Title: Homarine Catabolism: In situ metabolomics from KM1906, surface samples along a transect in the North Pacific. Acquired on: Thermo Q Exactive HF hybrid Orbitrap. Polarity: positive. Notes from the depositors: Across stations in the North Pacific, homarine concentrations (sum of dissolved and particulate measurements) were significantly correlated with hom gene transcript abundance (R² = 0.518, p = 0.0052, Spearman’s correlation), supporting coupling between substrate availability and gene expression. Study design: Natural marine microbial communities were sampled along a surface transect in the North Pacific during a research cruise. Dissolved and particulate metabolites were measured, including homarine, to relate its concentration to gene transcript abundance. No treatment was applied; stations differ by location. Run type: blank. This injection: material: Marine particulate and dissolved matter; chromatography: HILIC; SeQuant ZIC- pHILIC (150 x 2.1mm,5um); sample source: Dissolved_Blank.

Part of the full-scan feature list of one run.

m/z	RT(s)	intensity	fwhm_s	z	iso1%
134.090	313	6.3e4	12	-	-
285.200	313	4.9e4	54	-	-
255.110	313	4.0e4	55	-	-
114.066	313	3.5e4	32	-	-
166.080	313	3.5e4	42	-	-
123.055	313	3.3e4	19	-	-
111.067	313	3.1e4	14	-	-
289.248	313	2.9e4	18	-	-
106.065	313	2.4e4	15	-	-
113.071	313	2.2e4	17	-	-
147.084	313	1.9e4	10	-	-
425.267	313	1.9e4	32	-	-
200.968	313	1.5e4	36	-	-
212.074	314	6.5e4	35	-	-
84.056	314	3.3e4	12	-	-
105.045	314	2.9e4	8	-	-
139.018	314	2.3e4	16	-	-
139.112	314	2.1e4	51	-	-
108.045	314	2.0e4	5	-	-
145.979	314	1.9e4	18	-	-
239.128	314	1.8e4	11	-	-
225.134	314	1.8e4	7	-	-
126.091	314	1.7e4	10	-	-
343.154	314	1.7e4	20	-	-
318.300	314	1.6e4	26	-	-
153.091	315	2.0e4	35	-	-
102.067	315	1.6e4	10	-	-
82.066	315	1.6e4	9	-	-
187.050	316	2.6e4	52	-	-
243.207	316	1.9e4	13	-	-
279.159	317	6.8e4	188	-	-
319.055	317	5.4e4	42	-	-
98.090	317	3.9e4	8	-	-
96.056	317	3.3e4	9	-	-
234.067	317	2.6e4	21	-	-
105.034	317	2.5e4	42	-	-
156.029	317	2.1e4	18	-	-
226.211	317	1.8e4	6	-	-
186.149	317	1.7e4	19	-	-
134.096	317	1.7e4	6	-	-
226.160	318	6.0e4	22	-	-
105.044	318	3.8e4	9	-	-
138.055	318	2.5e4	9	-	-
144.065	318	1.5e4	6	-	-
125.082	319	2.4e4	11	-	-
160.023	319	2.1e4	10	-	-
68.050	319	2.0e4	30	-	-
84.058	320	3.0e4	19	-	-
136.102	320	3.0e4	24	-	-
127.075	320	2.0e4	10	-	-
126.066	320	1.9e4	9	-	-
288.289	321	3.5e4	36	-	-
191.164	321	3.1e4	25	-	-
151.097	321	2.2e4	77	-	-
438.379	321	2.0e4	26	-	-
275.175	321	1.5e4	19	-	-
388.212	322	2.7e4	30	-	-
290.269	323	6.4e4	143	-	-
354.099	323	3.8e4	47	-	-
182.105	323	3.4e4	19	-	-
399.109	324	4.9e4	50	-	-
144.081	325	4.2e4	35	-	-
475.298	325	3.4e4	6	-	-
210.112	325	3.1e4	15	-	-
147.081	325	2.9e4	14	-	-
77.039	325	2.6e4	32	-	-
114.105	325	2.3e4	5	-	-
128.071	325	2.0e4	5	-	-
79.042	325	2.0e4	15	-	-
109.065	325	1.6e4	29	-	-
340.268	325	6.4e4	200	-	-
141.510	325	4.4e4	6	-	-
180.096	325	4.3e4	15	-	-
151.112	325	3.3e4	5	-	-
360.180	325	3.1e4	27	-	-
117.102	325	2.3e4	13	-	-
89.060	325	2.1e4	16	-	-
182.108	326	4.6e4	28	-	-
248.163	326	2.6e4	75	-	-
128.107	326	2.3e4	11	-	-
213.160	326	2.0e4	7	-	-
179.064	326	1.7e4	8	-	-
134.090	327	8.0e4	18	-	-
234.185	327	4.6e4	29	-	-
219.047	327	3.0e4	32	-	-
115.087	327	2.1e4	10	-	-
244.263	328	2.8e4	16	-	-
152.047	329	5.0e4	34	-	-
227.299	329	4.0e4	9	-	-
193.134	329	2.3e4	9	-	-
359.966	329	2.0e4	8	-	-
125.083	329	1.9e4	6	-	-
420.332	330	3.7e4	60	-	-
425.267	330	2.0e4	8	-	-
151.091	331	4.7e4	42	-	-
140.985	331	2.9e4	17	-	-
225.066	331	2.3e4	11	-	-
297.041	331	2.1e4	7	-	-
141.162	332	5.1e4	25	-	-
133.084	332	3.8e4	28	-	-
384.358	332	3.8e4	54	-	-
680.480	332	3.6e4	29	-	-
139.018	332	2.2e4	7	-	-
289.248	332	2.1e4	6	-	-
84.081	332	2.0e4	9	-	-
143.081	333	7.7e4	37	-	-
119.061	333	6.5e4	34	-	-
217.107	333	3.8e4	13	-	-
227.295	333	3.8e4	22	-	-
109.102	333	3.1e4	39	-	-
114.105	333	2.1e4	5	-	-
66.035	334	2.8e4	35	-	-
109.076	334	2.2e4	7	-	-
313.176	334	2.9e4	14	-	-
314.147	334	2.3e4	15	-	-
708.512	335	4.6e4	59	-	-
216.095	335	4.6e4	19	-	-
474.894	335	4.1e4	23	-	-
97.051	335	3.3e4	21	-	-
199.049	335	2.6e4	8	-	-
140.639	336	5.3e4	8	-	-
181.122	336	3.9e4	17	-	-
195.088	336	3.5e4	66	-	-
78.034	336	3.3e4	30	-	-
164.136	336	3.1e4	8	-	-
123.965	336	2.7e4	13	-	-
237.911	336	2.7e4	8	-	-
160.023	336	2.6e4	8	-	-
213.094	336	2.4e4	7	-	-
209.013	336	2.3e4	43	-	-
356.880	336	2.0e4	7	-	-
274.274	337	8.6e4	295	-	-
141.510	337	5.3e4	9	-	-
163.056	337	4.1e4	15	-	-
101.071	337	3.9e4	18	-	-
127.087	337	2.9e4	25	-	-
140.987	337	2.8e4	6	-	-
286.212	338	3.5e4	30	-	-
552.871	338	3.1e4	9	-	-
243.055	338	2.2e4	7	-	-
141.510	339	5.1e4	7	-	-
141.198	339	3.3e4	19	-	-
315.301	340	4.4e4	38	-	-
227.294	340	4.2e4	8	-	-
162.055	340	4.1e4	35	-	-
140.143	340	2.8e4	11	-	-
96.056	340	2.1e4	8	-	-
357.099	341	3.6e4	13	-	-
91.051	341	3.2e4	26	-	-
106.053	341	3.0e4	18	-	-
198.128	341	2.7e4	37	-	-
213.160	341	2.6e4	20	-	-
324.217	341	2.4e4	6	-	-
235.081	342	3.5e4	16	-	-
138.066	342	3.1e4	41	-	-
200.133	344	7.1e4	31	-	-
133.105	344	3.4e4	22	-	-
172.097	344	2.9e4	12	-	-
304.248	344	2.8e4	21	-	-
318.028	344	4.4e4	35	-	-
167.107	344	2.7e4	20	-	-
478.865	344	2.4e4	6	-	-
475.298	344	2.3e4	7	-	-
153.091	344	2.1e4	5	-	-
75.094	344	1.7e4	5	-	-
120.081	345	5.1e4	39	-	-
116.053	345	2.5e4	8	-	-
424.264	346	5.8e4	18	-	-
202.180	346	3.7e4	19	-	-
360.180	346	2.5e4	56	-	-
340.349	346	2.3e4	5	-	-
173.130	346	2.3e4	16	-	-
398.374	347	3.1e4	26	-	-
97.051	347	2.9e4	5	-	-
127.050	348	4.4e4	40	-	-
227.297	348	3.9e4	5	-	-
210.113	348	2.5e4	6	-	-
213.065	348	1.8e4	12	-	-
166.086	349	6.7e4	35	-	-
141.510	349	3.5e4	5	-	-
155.107	349	3.0e4	5	-	-
680.480	350	3.1e4	14	-	-
108.081	350	2.8e4	91	-	-
127.125	350	2.7e4	19	-	-
118.123	351	8.3e4	32	-	-
358.201	351	5.9e4	86	-	-
228.232	351	4.7e4	97	-	-
121.072	351	3.3e4	16	-	-
237.911	351	3.1e4	7	-	-
411.989	351	2.6e4	22	-	-
198.128	351	2.4e4	58	-	-
156.991	351	1.8e4	11	-	-
105.954	351	1.5e4	26	-	-
225.135	352	3.2e4	8	-	-
113.079	352	2.4e4	16	-	-
311.020	352	2.1e4	22	-	-
214.984	352	1.8e4	5	-	-
160.023	352	1.5e4	15	-	-
336.326	353	5.4e4	150	-	-
212.212	353	3.0e4	19	-	-
